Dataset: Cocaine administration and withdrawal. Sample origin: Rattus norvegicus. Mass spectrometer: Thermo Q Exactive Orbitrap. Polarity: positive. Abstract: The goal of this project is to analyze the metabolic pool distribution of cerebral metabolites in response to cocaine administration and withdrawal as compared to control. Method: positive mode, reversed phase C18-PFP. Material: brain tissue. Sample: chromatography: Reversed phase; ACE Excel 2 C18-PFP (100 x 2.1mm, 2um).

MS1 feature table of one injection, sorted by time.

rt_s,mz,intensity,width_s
314,392.2,5.1e4,2
314,882.0,4.9e4,3
314,422.1,4.1e4,3
314,737.7,4.0e4,2
314,478.1,3.8e4,2
314,465.3,3.7e4,3
314,429.3,3.5e4,3
314,149.1,3.4e4,7
314,96.1,1.2e5,8
314,329.3,9.3e4,3
314,367.5,4.6e4,2
314,421.2,3.2e4,6
315,105.0,7.2e4,19
315,612.6,3.2e4,2
315,714.2,3.1e4,2
315,101.2,1.2e5,16
315,272.0,1.2e5,2
315,339.3,1.1e5,3
315,104.3,5.8e4,10
315,578.7,3.5e4,3
315,423.3,3.0e4,7
315,684.5,2.8e4,9
315,338.1,6.6e4,2
315,343.3,4.2e4,3
315,538.1,3.9e4,2
315,227.2,3.5e4,13
315,294.1,3.3e4,7
315,119.1,3.2e4,18
315,661.0,3.0e4,2
315,204.2,2.8e4,7
315,568.3,2.8e4,10
315,579.8,2.7e4,3
316,399.3,3.4e4,5
316,257.0,3.6e4,18
317,274.3,5.7e4,7
317,905.9,4.4e4,8
317,264.1,3.8e4,5
317,680.4,3.2e4,3
317,523.6,3.1e4,5
317,568.9,2.8e4,5
